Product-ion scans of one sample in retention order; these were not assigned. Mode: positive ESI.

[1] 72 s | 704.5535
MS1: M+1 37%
m/z:184.0797 | y:100
m/z:704.5531 | y:68
m/z:86.0990 | y:1

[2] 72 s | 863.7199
m/z:704.5494 | y:100
m/z:184.0797 | y:81
m/z:185.0764 | y:2

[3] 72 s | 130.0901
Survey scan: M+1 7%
m/z:70.0680 | y:100
m/z:103.0555 | y:1
m/z:77.0411 | y:1
m/z:68.0511 | y:1
m/z:43.0554 | y:1

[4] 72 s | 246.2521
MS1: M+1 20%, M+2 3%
m/z:70.0656 | y:100
m/z:246.2509 | y:63
m/z:88.0781 | y:29
m/z:57.0693 | y:18
m/z:228.2419 | y:17
m/z:136.0640 | y:16
m/z:106.0877 | y:13
m/z:102.0947 | y:11
m/z:43.0554 | y:9
m/z:86.9933 | y:9
m/z:67.0543 | y:7
m/z:130.0710 | y:7
m/z:142.1636 | y:7
m/z:41.0416 | y:5
m/z:42.0379 | y:5
m/z:68.0546 | y:5
m/z:71.0893 | y:5
m/z:81.0706 | y:5
m/z:113.1227 | y:5
m/z:147.1208 | y:5
m/z:94.0274 | y:2
m/z:104.9746 | y:2
m/z:110.0291 | y:2
m/z:112.0014 | y:2
m/z:116.0562 | y:2
m/z:120.0137 | y:2
m/z:134.9989 | y:2
m/z:139.0457 | y:2
m/z:143.0464 | y:2
m/z:156.0201 | y:2
m/z:169.1051 | y:2
m/z:174.0773 | y:2
m/z:184.1007 | y:2
m/z:184.2170 | y:2
m/z:196.8498 | y:2
m/z:200.0908 | y:2

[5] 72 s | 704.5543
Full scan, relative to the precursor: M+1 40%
m/z:184.0797 | y:100
m/z:704.5531 | y:75

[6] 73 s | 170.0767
m/z:170.0750 | y:100
m/z:93.0596 | y:66
m/z:143.0648 | y:66
m/z:116.0546 | y:54
m/z:153.0483 | y:44
m/z:92.0550 | y:18
m/z:44.0496 | y:14
m/z:128.0528 | y:11
m/z:42.0370 | y:7
m/z:65.0407 | y:7
m/z:66.9760 | y:7
m/z:77.0423 | y:7
m/z:78.0348 | y:7
m/z:89.0422 | y:7
m/z:115.0591 | y:7
m/z:125.0129 | y:7
m/z:131.0344 | y:7
m/z:142.0580 | y:7
m/z:155.0892 | y:7
m/z:86.0494 | y:4
m/z:90.0329 | y:4
m/z:95.0632 | y:4
m/z:96.0675 | y:4
m/z:97.0687 | y:4
m/z:99.8690 | y:4
m/z:100.0291 | y:4
m/z:100.8841 | y:4
m/z:101.9995 | y:4
m/z:103.9146 | y:4
m/z:105.8938 | y:4
m/z:107.0568 | y:4
m/z:117.0636 | y:4
m/z:120.0983 | y:4
m/z:125.8849 | y:4
m/z:129.0487 | y:4
m/z:135.9361 | y:4

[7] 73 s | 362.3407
m/z:362.3442 | y:100
m/z:300.2993 | y:90
m/z:93.0596 | y:14
m/z:132.1031 | y:14
m/z:57.0767 | y:9
m/z:95.0659 | y:9
m/z:129.0695 | y:9
m/z:212.2351 | y:9
m/z:227.1856 | y:9
m/z:256.2749 | y:9
m/z:260.2498 | y:9
m/z:125.0993 | y:5
m/z:128.0290 | y:5
m/z:133.0416 | y:5
m/z:143.1472 | y:5
m/z:145.1043 | y:5
m/z:146.1252 | y:5
m/z:147.1310 | y:5
m/z:148.0649 | y:5
m/z:152.1230 | y:5
m/z:153.0709 | y:5
m/z:156.1271 | y:5
m/z:157.1085 | y:5
m/z:159.9147 | y:5
m/z:161.8595 | y:5
m/z:162.0705 | y:5
m/z:162.9610 | y:5
m/z:163.1763 | y:5
m/z:164.1652 | y:5
m/z:168.2162 | y:5
m/z:170.0805 | y:5
m/z:170.2070 | y:5
m/z:171.9404 | y:5
m/z:213.8535 | y:5
m/z:214.2360 | y:5
m/z:253.3204 | y:5

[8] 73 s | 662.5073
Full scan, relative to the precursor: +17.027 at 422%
m/z:184.0777 | y:100
m/z:521.4749 | y:75
m/z:117.0880 | y:26
m/z:57.0310 | y:17
m/z:59.0513 | y:17
m/z:99.0448 | y:17
m/z:150.1121 | y:17
m/z:273.3030 | y:17
m/z:283.2664 | y:17
m/z:285.2592 | y:17
m/z:334.2055 | y:17
m/z:362.3469 | y:17
m/z:456.4105 | y:17
m/z:532.0286 | y:17
m/z:551.3622 | y:17
m/z:560.7240 | y:17
m/z:644.6497 | y:17
m/z:182.8271 | y:9
m/z:186.8394 | y:9
m/z:195.1635 | y:9
m/z:266.3017 | y:9
m/z:269.2661 | y:9
m/z:269.8522 | y:9
m/z:271.8436 | y:9
m/z:273.9563 | y:9
m/z:278.2413 | y:9
m/z:280.3363 | y:9
m/z:281.8349 | y:9
m/z:285.8339 | y:9
m/z:286.9564 | y:9
m/z:287.7021 | y:9
m/z:291.2217 | y:9
m/z:296.3234 | y:9
m/z:423.7702 | y:9
m/z:519.2020 | y:9
m/z:527.9972 | y:9

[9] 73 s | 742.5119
m/z:601.5418 | y:100
m/z:184.0758 | y:86
m/z:683.4282 | y:21
m/z:521.4717 | y:6
m/z:599.5168 | y:6
m/z:86.0990 | y:4
m/z:153.1335 | y:4
m/z:162.9628 | y:4
m/z:229.2493 | y:4
m/z:337.2853 | y:4
m/z:354.3446 | y:4
m/z:363.0321 | y:4
m/z:395.2636 | y:4
m/z:458.9450 | y:4
m/z:475.7423 | y:4
m/z:537.5046 | y:4
m/z:542.4915 | y:4
m/z:559.4800 | y:4
m/z:600.5358 | y:4
m/z:736.4458 | y:4
m/z:228.9174 | y:2
m/z:231.2261 | y:2
m/z:233.7654 | y:2
m/z:235.1706 | y:2
m/z:238.9529 | y:2
m/z:240.0948 | y:2
m/z:241.2351 | y:2
m/z:242.1090 | y:2
m/z:244.0942 | y:2
m/z:244.7710 | y:2
m/z:245.1097 | y:2
m/z:383.9846 | y:2
m/z:386.7102 | y:2
m/z:393.7311 | y:2
m/z:394.7161 | y:2
m/z:396.9306 | y:2

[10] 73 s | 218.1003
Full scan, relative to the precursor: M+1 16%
m/z:145.0789 | y:100
m/z:147.0628 | y:10
m/z:118.0694 | y:9
m/z:70.0656 | y:3
m/z:74.0256 | y:3
m/z:130.0693 | y:3
m/z:88.0754 | y:2
m/z:91.0599 | y:2
m/z:128.0544 | y:2
m/z:173.0793 | y:2
m/z:55.0563 | y:1
m/z:56.0483 | y:1
m/z:95.0878 | y:1
m/z:102.0975 | y:1
m/z:106.0877 | y:1
m/z:144.0836 | y:1
m/z:146.0692 | y:1
m/z:156.0709 | y:1
m/z:157.0768 | y:1
m/z:172.1228 | y:1
m/z:200.2080 | y:1

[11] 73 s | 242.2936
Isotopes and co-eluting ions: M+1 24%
m/z:145.0806 | y:100
m/z:43.0563 | y:75
m/z:57.0746 | y:50
m/z:91.0572 | y:50
m/z:45.9177 | y:25
m/z:46.0645 | y:25
m/z:60.0447 | y:25
m/z:71.0892 | y:25
m/z:72.0618 | y:25
m/z:73.9494 | y:25
m/z:75.0472 | y:25
m/z:83.0579 | y:25
m/z:85.1017 | y:25
m/z:88.0952 | y:25
m/z:92.0671 | y:25
m/z:95.0330 | y:25
m/z:98.0654 | y:25
m/z:101.9427 | y:25
m/z:104.0465 | y:25
m/z:112.0534 | y:25
m/z:118.0709 | y:25
m/z:121.9815 | y:25
m/z:123.0705 | y:25
m/z:125.1025 | y:25
m/z:130.1510 | y:25
m/z:140.0900 | y:25
m/z:146.0624 | y:25
m/z:147.0594 | y:25
m/z:149.0241 | y:25
m/z:158.9494 | y:25
m/z:160.7956 | y:25
m/z:165.0288 | y:25
m/z:178.1354 | y:25
m/z:179.8860 | y:25
m/z:186.2213 | y:25
m/z:189.0319 | y:25

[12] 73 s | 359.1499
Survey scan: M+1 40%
m/z:243.0940 | y:100
m/z:73.0314 | y:26
m/z:45.0373 | y:18
m/z:57.0342 | y:18
m/z:98.9847 | y:18
m/z:117.0621 | y:18
m/z:285.1191 | y:18
m/z:359.1544 | y:18
m/z:71.0525 | y:9
m/z:81.0719 | y:9
m/z:84.0445 | y:9
m/z:95.0865 | y:9
m/z:100.9237 | y:9
m/z:144.0363 | y:9
m/z:145.0518 | y:9
m/z:161.0773 | y:9
m/z:171.0827 | y:9
m/z:172.1007 | y:9
m/z:177.0754 | y:9
m/z:183.7746 | y:9
m/z:188.1923 | y:9
m/z:196.8654 | y:9
m/z:198.0780 | y:9
m/z:214.1105 | y:9
m/z:221.9627 | y:9
m/z:239.9729 | y:9
m/z:242.0937 | y:9
m/z:245.7350 | y:9
m/z:249.9741 | y:9
m/z:250.9594 | y:9
m/z:257.1102 | y:9
m/z:264.1777 | y:9
m/z:269.1093 | y:9
m/z:270.0854 | y:9
m/z:286.1428 | y:9
m/z:321.8055 | y:9

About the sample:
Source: Homo sapiens
Mass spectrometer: ABI Sciex 6600 TripleTOF
Strain: MCF-7
Genotype: wild type
Material: breast cancer cells
Sample: chromatography: Reversed phase; ACQUITY UPLC BEH Amide (100 x 2.1mm,1.7um)
Title: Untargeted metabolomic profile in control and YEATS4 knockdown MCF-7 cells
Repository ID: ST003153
